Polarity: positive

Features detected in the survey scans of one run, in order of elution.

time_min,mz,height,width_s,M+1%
0.07,220.166,5.5e3,4,-
0.07,215.092,8.4e3,2,-
0.09,215.089,8.4e3,2,-
0.09,289.922,5.3e3,3,-
0.10,232.924,7.7e3,8,-
0.11,279.089,8.4e3,3,-
0.12,185.556,4.4e3,13,-
0.14,290.944,9.4e3,4,-
0.15,220.166,5.2e3,3,-
0.15,218.974,4.9e3,8,-
0.16,271.916,4.5e3,6,-
0.16,208.940,5.5e3,14,-
0.20,218.971,5.5e3,12,-
0.21,272.933,6.4e3,10,-
0.21,272.929,6.0e3,3,-
0.21,289.926,5.4e3,4,-
0.21,220.166,5.3e3,3,-
0.22,290.941,9.7e3,8,-
0.22,239.966,4.5e3,2,-
0.23,231.907,6.4e3,4,-
0.24,232.927,7.0e3,3,-
0.25,183.999,6.1e3,5,-
0.25,126.987,5.4e3,7,-
0.26,185.020,7.6e3,3,-
0.26,220.023,7.5e3,5,-
0.26,255.006,4.5e3,7,-
0.27,274.961,4.4e3,2,-
0.27,295.116,1.6e4,3,12
0.27,305.144,9.4e3,2,-
0.27,272.929,5.8e3,2,-
0.27,241.976,4.6e3,7,-
0.28,265.143,3.1e4,2,12
0.29,208.083,6.0e3,2,-
0.29,307.143,4.8e3,2,-
0.30,259.140,7.9e3,3,-
0.30,293.116,4.4e3,3,-
0.30,187.054,3.5e4,2,20
0.30,255.938,2.1e4,2,-
0.30,245.231,1.2e4,2,-
0.30,168.022,9.3e3,2,-
0.30,186.033,6.3e3,2,-
0.30,177.570,5.0e3,2,-
0.31,257.975,3.0e4,2,-
0.31,301.034,3.0e4,1,34
0.31,198.937,2.7e4,2,18
0.31,169.043,2.6e4,2,-
0.31,146.026,2.2e4,2,-
0.31,182.959,1.5e4,2,-
0.31,323.089,1.1e4,2,33
0.31,168.563,9.8e3,2,-
0.31,341.099,8.9e3,2,-
0.31,83.012,6.4e3,2,-
0.31,199.610,4.7e3,2,-
0.31,291.976,4.5e3,1,-
0.31,95.057,1.6e4,2,-
0.31,200.971,1.2e4,2,-
0.31,216.947,1.1e4,2,-
0.31,240.965,1.0e4,2,-
0.31,109.073,1.0e4,2,-
0.31,73.530,7.9e3,2,-
0.32,147.111,3.5e4,1,-
0.32,84.078,1.8e4,1,-
0.32,171.146,8.2e3,2,-
0.32,298.182,5.4e3,2,-
0.32,420.965,3.1e4,1,-
0.32,139.912,5.2e3,1,-
0.33,322.863,2.6e4,1,-
0.33,472.815,1.9e4,2,15
0.33,343.023,1.7e4,1,-
0.33,191.074,1.7e4,2,-
0.33,456.842,1.6e4,1,-
0.33,510.953,1.4e4,1,-
0.33,526.923,1.2e4,1,-
0.33,338.841,1.1e4,1,-
0.33,388.852,9.4e3,1,-
0.33,608.793,7.7e3,1,-
0.33,624.767,7.1e3,1,-
0.33,524.833,6.8e3,2,-
0.33,692.754,6.5e3,1,-
0.33,596.911,5.8e3,1,-
0.33,662.896,5.2e3,2,-
0.33,592.815,4.8e3,1,-
0.33,578.770,3.6e4,1,-
0.33,342.858,3.4e4,1,-
0.33,646.758,3.2e4,1,-
0.33,496.809,3.2e4,1,-
0.33,124.919,3.0e4,1,-
0.33,394.873,2.8e4,1,-
0.33,242.923,2.3e4,1,-
0.33,188.172,2.2e4,2,-
0.33,528.753,1.9e4,1,-
0.33,546.822,1.9e4,1,-
0.33,714.746,1.9e4,1,-
0.33,412.846,1.8e4,1,-
0.33,594.746,1.8e4,1,-
0.33,798.711,1.6e4,1,-
0.33,260.895,1.4e4,1,-
0.33,480.835,1.4e4,1,-
0.33,866.696,1.0e4,1,-
0.33,664.731,1.0e4,1,-
0.33,614.810,9.2e3,1,-
0.33,106.949,6.1e3,2,-
0.33,383.934,5.3e3,1,-
0.34,323.880,1.2e4,1,-
0.34,203.929,2.8e4,2,-
0.34,196.875,2.7e4,1,-
0.34,217.934,2.0e4,2,-
0.34,244.008,1.8e4,1,-
0.34,213.072,1.7e4,1,-
0.34,156.882,1.1e4,1,-
0.35,162.952,3.6e4,2,-
0.35,380.907,1.9e4,1,-
0.35,250.090,7.4e3,2,-
0.35,631.873,5.5e3,2,-
0.35,371.022,5.2e3,2,-
0.35,157.104,5.0e3,2,-
0.35,332.955,3.2e4,1,-
0.35,185.956,3.1e4,2,-
0.35,156.074,3.1e4,1,-
0.35,137.068,3.0e4,2,-
0.35,399.142,2.9e4,1,21
0.35,158.089,2.8e4,1,-
0.35,495.928,2.8e4,1,-
0.35,110.069,2.6e4,1,-
0.35,290.143,2.1e4,1,-
0.35,441.176,1.9e4,1,-
0.35,304.158,1.4e4,2,-
0.35,169.983,1.4e4,2,-
0.35,353.049,1.4e4,1,-
0.35,350.926,1.2e4,1,-
0.35,326.973,1.1e4,1,-
0.35,531.996,1.1e4,1,-
0.35,254.017,9.3e3,1,-
0.35,497.924,7.6e3,1,-
0.35,336.943,6.0e3,2,-
0.35,333.176,4.9e3,1,-
0.36,291.128,3.5e4,1,-
0.36,124.997,3.5e4,1,-
0.36,369.022,3.0e4,2,-
0.36,275.080,2.5e4,2,-
0.36,414.001,1.8e4,2,-
0.36,435.990,1.4e4,2,-
0.36,539.024,1.4e4,1,-
0.36,344.032,1.1e4,1,-
0.36,368.144,1.0e4,1,-
0.36,467.965,9.1e3,2,-
0.36,473.940,8.8e3,1,-
0.36,442.004,8.2e3,2,-
0.36,86.093,7.7e3,2,-
0.36,142.022,6.8e3,2,-
0.36,571.016,6.6e3,1,-
0.36,696.046,6.1e3,1,-
0.36,320.972,6.1e3,3,-
0.36,103.036,5.8e3,2,-
0.36,304.992,5.5e3,2,-
0.36,179.980,4.8e3,1,-
0.36,219.044,2.7e4,3,-
0.36,298.990,2.1e4,2,-
0.36,84.042,1.9e4,2,-
0.36,283.017,1.7e4,2,-
0.36,549.050,1.3e4,2,-
0.36,159.072,8.3e3,2,-
0.36,674.068,6.9e3,1,-
0.36,102.052,6.5e3,1,-
0.36,652.072,6.4e3,2,-
0.36,268.978,5.4e3,2,-
0.36,712.027,5.4e3,2,-
0.36,533.075,5.2e3,2,-
0.37,565.023,9.1e3,3,-
0.37,360.060,8.0e3,2,-
0.37,378.068,7.0e3,2,-
0.37,80.970,6.3e3,2,-
0.37,290.962,5.8e3,2,-
0.37,235.018,4.9e3,2,-
0.37,306.939,4.7e3,2,-
0.37,214.087,2.5e4,2,-
0.37,114.063,2.2e4,2,-
0.37,112.997,1.4e4,2,-
0.37,565.030,9.8e3,3,-
0.37,414.971,7.3e3,4,-
0.37,306.933,4.5e3,2,-
0.37,129.064,4.4e3,1,-
0.38,449.076,3.3e4,2,-
0.38,332.093,2.3e4,2,-
0.38,292.102,1.1e4,3,-
0.38,487.027,7.7e3,2,-
0.38,300.055,4.8e3,3,-
0.38,171.146,4.5e3,1,-
0.38,298.051,2.5e4,2,-
0.38,705.185,1.7e4,2,22
0.38,102.088,1.5e4,1,-
0.38,473.119,1.4e4,2,-
0.38,329.192,1.1e4,2,-
0.38,689.212,9.5e3,3,-
0.38,479.043,8.5e3,1,-
0.38,488.256,6.7e3,2,-
0.38,391.145,5.7e3,2,-
0.38,668.026,4.9e3,8,-
0.38,450.073,4.6e3,2,-
0.39,324.058,3.0e4,3,-
0.39,370.049,2.5e4,2,-
0.39,274.090,2.3e4,2,-
0.39,346.038,2.3e4,2,-
0.39,867.237,1.4e4,2,28
0.39,272.169,1.4e4,2,-
0.39,851.262,1.1e4,2,-
0.39,598.033,7.4e3,2,-
0.39,360.220,6.8e3,2,-
0.39,369.245,5.9e3,2,31
0.39,399.972,5.7e3,2,-
0.39,560.284,5.6e3,2,-
0.39,430.231,5.4e3,2,-
0.39,383.994,5.2e3,2,-
0.39,555.216,5.1e3,1,-
0.39,582.061,5.0e3,2,-
0.39,345.211,4.9e3,2,-
0.39,138.051,4.8e3,3,-
0.39,359.200,4.5e3,2,-
0.40,386.026,3.5e4,2,-
0.40,347.025,2.9e4,2,-
0.40,137.044,2.9e4,2,-
0.40,324.054,2.9e4,3,-
0.40,152.054,2.5e4,2,-
0.40,170.073,2.4e4,1,-
0.40,247.041,1.8e4,3,-
0.40,560.078,1.8e4,2,20
0.40,188.125,1.7e4,1,16
0.40,330.057,1.7e4,2,-
0.40,402.020,1.4e4,2,-
0.40,387.013,1.3e4,2,-
0.40,484.114,1.2e4,1,-
0.40,176.124,1.2e4,2,-
0.40,314.081,1.2e4,2,-
0.40,461.271,1.1e4,1,-
0.40,325.041,1.1e4,1,-
0.40,246.090,1.1e4,2,-
0.40,348.406,1.1e4,1,-
0.40,125.068,1.0e4,1,-
0.40,187.106,1.0e4,2,-
0.40,201.030,9.5e3,2,-
0.40,361.180,8.1e3,2,-
0.40,231.095,7.9e3,2,-
0.40,432.156,6.2e3,1,-
0.40,384.980,6.2e3,2,-
0.40,408.008,6.1e3,2,-
0.40,483.991,5.7e3,2,-
0.40,587.159,5.5e3,2,-
0.40,363.185,5.4e3,1,-
0.40,373.216,4.8e3,2,-
0.40,172.128,4.7e3,2,-
0.40,653.103,4.7e3,2,-
0.40,238.036,4.6e3,2,-
0.40,97.026,4.5e3,2,-
0.40,400.949,4.5e3,2,-
0.40,334.118,1.2e4,2,-
0.40,192.157,1.2e4,2,-
0.40,275.933,8.8e3,6,-
0.40,234.905,6.4e3,6,-
0.40,405.203,6.4e3,2,-
0.41,204.380,2.3e4,2,-
0.41,145.046,2.1e4,1,-
0.41,400.228,4.6e3,2,-
0.41,270.952,1.0e4,2,-
0.42,222.025,7.5e3,3,-
0.42,344.029,6.5e3,4,-
0.42,207.982,5.4e3,10,-
0.42,316.992,1.6e4,7,7
0.42,279.092,6.7e3,6,-
0.42,176.119,6.4e3,6,-
0.42,261.944,5.3e3,2,-
0.43,296.064,1.9e4,6,9
0.43,161.977,1.4e4,8,15
0.43,193.928,1.2e4,9,-
0.43,130.523,8.4e3,8,-
0.43,179.987,6.6e3,10,-
0.43,353.038,4.7e3,2,-
0.43,265.020,1.9e4,9,9
0.43,204.994,1.5e4,8,-
0.43,229.152,8.0e3,5,-
0.43,292.195,4.4e3,4,-
0.45,169.035,7.9e3,5,-
0.45,139.528,7.1e3,8,-
0.45,112.004,5.8e3,5,-
0.45,195.965,2.3e4,10,-
0.45,223.962,6.2e3,2,-
0.46,442.958,5.5e3,7,-
0.47,646.038,1.5e4,8,-
0.47,560.078,1.2e4,4,19
0.47,270.952,9.9e3,3,-
0.47,630.064,5.3e3,8,-
0.47,218.980,1.4e4,6,-
0.47,232.010,5.0e3,2,-
0.47,353.036,4.6e3,3,-
0.48,172.972,6.6e3,6,-
0.48,346.041,9.9e3,3,-
0.49,310.089,4.7e3,3,-
0.49,123.038,5.2e3,7,-
0.49,167.011,4.6e3,7,-
0.50,347.023,2.0e4,3,-
0.50,362.993,1.9e4,3,-
0.50,236.070,1.3e4,9,-
0.50,460.965,7.7e3,4,11
0.50,312.959,5.1e3,3,-
0.50,218.148,5.0e3,5,-
0.51,260.988,6.8e3,2,-
0.51,159.965,6.5e3,5,-
0.51,422.025,4.7e3,3,-
0.51,97.025,4.4e3,2,-
0.51,404.015,7.2e3,3,-
0.52,128.947,1.6e4,8,-
0.52,156.038,1.0e4,7,-
0.52,154.988,4.8e3,5,-
0.52,146.025,4.5e3,4,-
0.52,77.037,2.0e4,1,-
0.52,88.020,1.8e4,1,-
0.52,280.092,1.0e4,2,-
0.52,223.959,5.8e3,4,-
0.52,199.187,4.8e3,4,-
0.53,160.131,2.9e4,2,7
0.53,125.068,9.9e3,2,-
0.53,202.034,8.7e3,2,-
0.53,277.096,1.1e4,3,-
0.53,327.055,1.1e4,3,-
0.53,653.101,5.0e3,2,-
0.54,238.529,1.2e4,2,-
0.54,218.055,1.0e4,2,-
0.54,527.158,8.3e3,2,-
0.54,543.128,5.2e3,2,-
0.54,851.261,4.8e3,1,-
0.54,432.024,4.7e3,2,-
0.54,348.405,2.7e4,1,-
0.54,517.259,2.3e4,1,26
0.54,324.058,2.2e4,2,-
0.54,370.048,2.2e4,1,-
0.54,186.108,1.3e4,1,-
0.54,361.180,1.1e4,1,-
0.54,113.032,8.3e3,2,-
0.54,362.007,8.3e3,4,-
0.54,484.115,8.1e3,2,-
0.54,304.158,7.8e3,1,-
0.54,351.019,5.9e3,2,-
0.54,250.961,5.8e3,3,-
0.54,499.980,5.5e3,3,-
0.54,483.989,5.2e3,3,-
0.54,515.142,5.1e3,2,-
0.54,340.990,5.1e3,3,-
0.55,237.024,2.4e4,3,-
0.55,287.979,9.5e3,2,-
0.55,192.157,8.9e3,2,-
0.55,272.166,7.5e3,3,-
0.55,135.026,5.4e3,4,-
0.55,201.004,3.3e4,2,-
0.55,110.007,3.3e4,8,-
0.55,226.958,3.1e4,3,-
0.55,110.972,2.8e4,3,-
0.55,159.013,2.5e4,2,17
0.55,128.982,2.0e4,2,-
0.55,119.016,1.3e4,1,-
0.55,272.967,1.1e4,3,-
0.55,252.985,8.4e3,2,-
0.55,173.009,7.7e3,2,-
0.55,154.031,7.0e3,3,-
0.55,316.986,6.8e3,3,-
0.55,405.008,6.5e3,3,-
0.55,484.977,5.8e3,2,-
0.55,428.031,5.6e3,7,-
0.55,253.994,5.5e3,4,-
0.55,246.524,5.3e3,3,-
0.55,244.968,4.7e3,3,-
0.56,113.960,3.0e4,66,7
0.56,170.009,2.7e4,3,-
0.56,188.020,2.6e4,3,-
0.56,297.010,1.3e4,2,-
0.56,252.048,6.0e3,3,-
0.56,260.040,4.7e3,2,-
0.56,204.379,2.0e4,2,-
0.56,145.046,1.6e4,3,-
0.56,158.502,4.7e3,3,-
0.56,315.022,4.5e3,2,-
0.57,302.966,7.3e3,3,-
0.57,289.056,5.4e3,2,-
0.57,123.312,2.6e4,2,-
0.57,80.046,6.9e3,2,-
0.58,96.041,1.7e4,2,-
0.59,258.113,5.6e3,2,-
0.59,233.055,2.4e4,3,-
0.59,308.405,2.0e4,2,-
0.59,444.009,1.6e4,3,-
0.59,291.061,1.0e4,3,-
0.59,653.122,8.0e3,2,26
0.59,290.075,5.8e3,3,-
0.59,182.525,5.1e3,3,-
0.60,173.520,2.7e4,3,11
0.60,272.963,1.2e4,3,-
0.60,193.000,9.9e3,5,-
0.60,482.073,9.6e3,2,-
0.60,137.315,3.1e4,2,-
0.60,205.017,1.1e4,3,-
0.60,117.515,5.6e3,3,-
0.60,295.063,5.5e3,3,-
